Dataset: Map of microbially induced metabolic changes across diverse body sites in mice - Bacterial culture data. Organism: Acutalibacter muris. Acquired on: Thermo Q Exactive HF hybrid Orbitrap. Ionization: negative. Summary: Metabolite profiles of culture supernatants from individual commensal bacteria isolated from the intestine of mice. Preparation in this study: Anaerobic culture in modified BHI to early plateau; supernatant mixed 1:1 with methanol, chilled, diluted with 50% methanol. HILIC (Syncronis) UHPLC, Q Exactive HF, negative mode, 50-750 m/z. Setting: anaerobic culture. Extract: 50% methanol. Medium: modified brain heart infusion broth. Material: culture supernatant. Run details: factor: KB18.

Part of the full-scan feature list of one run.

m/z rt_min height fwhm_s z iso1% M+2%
132.867 1.07 7.9e4 14 - - -
157.011 1.07 4.5e4 8 - - -
155.873 1.07 4.0e4 9 - - -
136.862 1.07 1.9e4 12 - - -
157.871 1.07 1.6e4 7 - - -
189.949 1.07 1.5e4 6 - - -
172.946 1.07 1.5e4 8 - - -
359.032 1.07 1.3e4 6 1 18 -
259.107 1.07 1.1e4 6 - - -
146.927 1.08 2.1e4 7 - - -
247.808 1.08 1.2e4 11 - - -
94.004 1.09 7.0e4 10 - - -
118.004 1.09 3.2e4 4 - - -
281.138 1.09 3.1e4 8 1 15 -
112.016 1.09 2.1e4 12 - - -
100.914 1.10 2.9e4 6 - - -
97.029 1.12 1.3e4 8 - - -
179.055 1.13 8.5e4 9 - - -
428.184 1.13 3.9e4 11 1 25 -
115.039 1.13 2.8e4 9 - - -
84.009 1.13 2.0e4 9 - - -
290.175 1.13 1.4e4 9 1 19 -
90.009 1.14 5.4e4 5 - - -
111.041 1.14 2.0e4 13 - - -
100.926 1.14 1.6e4 3 - - -
215.972 1.14 1.2e4 8 - - -
186.113 1.16 2.4e4 14 - - -
73.029 1.16 1.9e4 8 - - -
151.947 1.16 1.6e4 14 - - -
131.034 1.17 5.2e4 11 - - -
102.985 1.17 3.9e4 5 - - -
133.050 1.17 1.6e4 10 - - -
146.927 1.18 2.1e4 17 - - -
100.926 1.21 2.1e4 24 - - -
269.044 1.23 2.6e4 8 1 17 -
83.025 1.26 4.6e4 8 - - -
100.926 1.26 1.5e4 3 - - -
262.143 1.28 2.5e4 10 1 17 -
111.008 1.31 1.4e4 5 - - -
244.920 1.31 1.2e4 8 - - -
166.050 1.31 1.2e4 7 - - -
111.045 1.32 1.4e4 8 - - -
212.038 1.32 1.3e4 8 - - -
109.029 1.32 1.1e4 11 - - -
313.835 1.33 5.2e4 27 - - -
84.009 1.33 2.6e4 13 - - -
186.022 1.35 5.0e4 7 1 5 -
328.808 1.35 4.8e4 28 - - -
310.840 1.35 2.3e4 26 1 13 -
142.032 1.36 4.7e4 7 1 6 -
142.087 1.36 4.3e4 7 1 7 -
212.092 1.40 1.2e4 14 - - -
202.907 1.42 1.6e4 20 - - -
241.028 1.42 1.2e4 8 - - -
287.087 1.43 4.0e4 18 1 19 -
344.123 1.43 2.4e4 11 1 23 -
218.084 1.43 1.6e4 10 1 14 -
212.936 1.43 1.4e4 22 - - -
329.809 1.43 1.1e4 29 - - -
141.019 1.45 2.6e4 29 - - -
241.082 1.45 1.8e4 18 - - -
172.061 1.45 1.8e4 7 - - -
95.025 1.46 2.0e4 27 - - -
114.055 1.47 6.5e4 8 1 6 -
93.009 1.48 1.2e4 8 - - -
130.050 1.50 1.2e4 17 - - -
297.133 1.51 9.4e4 23 1 17 -
218.048 1.51 4.2e4 8 1 8 -
154.050 1.51 4.1e4 11 1 7 -
259.107 1.51 3.0e4 17 - - -
100.914 1.51 2.5e4 8 - - -
253.049 1.52 5.5e4 9 1 18 -
234.112 1.52 3.4e4 11 1 10 -
84.990 1.52 1.1e4 15 - - -
84.009 1.55 9.1e4 6 - - -
238.107 1.55 2.0e4 13 - - -
221.044 1.55 1.3e4 11 - - -
344.141 1.56 6.9e4 19 1 7 -
83.025 1.56 5.2e4 15 - - -
204.040 1.56 2.1e4 9 1 11 -
241.107 1.56 2.1e4 23 - - -
75.008 1.56 1.7e4 5 - - -
246.846 1.56 1.1e4 17 - - -
306.093 1.57 3.1e4 25 - - -
382.149 1.57 2.6e4 19 1 22 -
100.926 1.57 2.1e4 7 - - -
100.914 1.59 3.5e4 10 - - -
115.897 1.59 2.9e4 9 - - -
173.962 1.60 3.3e4 11 - - -
100.952 1.60 3.3e4 3 - - -
115.943 1.60 2.9e4 6 1 11 -
144.955 1.60 1.5e4 11 1 13 -
215.001 1.60 1.2e4 21 - - -
234.076 1.61 5.3e4 8 1 11 -
93.009 1.61 3.1e4 13 - - -
146.927 1.61 2.8e4 11 - - -
382.196 1.61 1.4e4 13 1 23 -
115.943 1.62 3.0e4 18 1 10 -
190.964 1.62 2.6e4 13 - - -
240.084 1.62 2.4e4 10 - - -
144.890 1.62 1.6e4 22 - - -
96.960 1.62 1.1e4 12 - - -
100.952 1.64 3.8e4 13 1 10 -
100.914 1.64 3.3e4 4 - - -
115.897 1.64 2.5e4 4 - - -
144.955 1.64 1.7e4 12 - - -
100.926 1.64 1.5e4 4 - - -
470.237 1.64 1.3e4 10 1 27 -
237.978 1.65 3.6e4 5 1 6 -
468.131 1.65 2.4e4 6 - - -
130.087 1.66 5.4e4 10 1 6 -
333.109 1.66 3.4e4 27 1 17 31
102.937 1.66 3.1e4 33 - - -
257.113 1.66 2.3e4 11 1 10 -
269.916 1.66 1.7e4 6 1 19 -
144.890 1.66 1.5e4 8 - - -
273.071 1.66 1.2e4 19 - - -
241.118 1.67 9.0e4 16 1 14 -
184.097 1.67 8.5e4 7 1 9 -
131.034 1.67 6.9e4 15 - - -
83.025 1.67 5.3e4 6 - - -
202.107 1.67 3.0e4 10 - - -
100.926 1.67 2.1e4 10 - - -
272.022 1.67 1.9e4 11 - - -
257.149 1.67 1.4e4 16 - - -
130.013 1.68 1.5e4 7 - - -
184.061 1.70 4.3e4 10 - - -
101.006 1.70 2.1e4 7 - - -
100.926 1.70 1.6e4 3 - - -
271.931 1.71 3.5e4 6 1 7 -
146.927 1.71 2.3e4 7 - - -
116.995 1.71 1.9e4 4 - - -
470.147 1.71 1.6e4 7 1 24 -
334.844 1.71 1.1e4 6 - - -
100.914 1.72 3.4e4 5 - - -
115.897 1.72 2.4e4 5 - - -
268.025 1.73 1.7e4 6 - - -
117.042 1.74 5.0e4 4 - - -
105.989 1.76 9.7e4 21 - - -
117.042 1.76 4.2e4 4 - - -
144.955 1.76 1.4e4 9 - - -
116.035 1.79 8.6e4 12 1 4 -
116.995 1.79 6.0e4 10 1 5 -
117.043 1.79 3.0e4 4 - - -
98.024 1.79 1.4e4 13 - - -
100.914 1.80 3.1e4 4 - - -
116.995 1.82 6.4e4 4 1 5 -
169.834 1.82 2.5e4 17 - - -
214.949 1.82 1.8e4 6 - - -
174.977 1.82 1.3e4 17 - - -
100.926 1.83 1.3e4 4 - - -
167.836 1.84 6.1e4 17 - - -
227.012 1.84 3.2e4 8 1 10 -
215.037 1.84 2.1e4 30 - - -
171.830 1.84 1.8e4 14 - - -
281.853 1.84 1.3e4 14 - - -
277.859 1.85 4.7e4 15 1 6 88
273.000 1.85 3.1e4 13 1 9 9
171.831 1.85 2.4e4 16 - - -
296.966 1.85 1.0e4 12 - - -
169.833 1.86 5.4e4 16 - - -
217.944 1.86 4.8e4 13 - - -
139.001 1.88 4.9e4 18 1 5 -
258.030 1.88 1.3e4 13 1 25 -
117.042 1.89 6.0e4 6 1 5 -
199.941 1.89 4.4e4 15 - - -
185.006 1.89 4.1e4 18 - - -
144.029 1.89 3.3e4 9 1 7 -
257.946 1.89 1.2e4 15 - - -
226.071 1.90 6.9e4 8 1 10 -
235.917 1.90 4.2e4 10 - - -
116.995 1.90 3.9e4 4 - - -
224.016 1.90 1.6e4 16 - - -
117.918 1.91 7.9e4 12 - - -
284.931 1.91 3.8e4 16 1 9 -
155.865 1.91 3.0e4 22 - - -
100.040 1.91 2.1e4 10 - - -
115.943 1.91 2.0e4 11 - - -
146.927 1.91 1.9e4 8 - - -
237.914 1.91 1.3e4 11 - - -
117.042 1.93 5.1e4 6 - - -
100.952 1.93 2.5e4 11 - - -
116.995 1.94 3.7e4 5 - - -
133.050 1.94 2.1e4 16 - - -
153.868 1.95 4.5e4 22 - - -
100.926 1.96 1.6e4 3 - - -
84.009 1.98 1.0e5 8 - - -
527.248 1.99 2.9e4 19 1 30 -
115.897 2.00 1.6e4 20 - - -
177.040 2.00 1.1e4 12 - - -
85.999 2.00 1.1e4 25 - - -
144.066 2.03 7.3e4 15 1 5 -
75.008 2.03 3.5e4 10 - - -
90.009 2.03 2.7e4 11 - - -
100.926 2.04 1.4e4 6 - - -
253.793 2.05 1.4e4 16 - - -
227.103 2.10 3.6e4 15 1 11 -
251.947 2.10 1.1e4 11 - - -
212.055 2.11 2.9e4 4 1 12 -
100.926 2.11 1.5e4 6 - - -
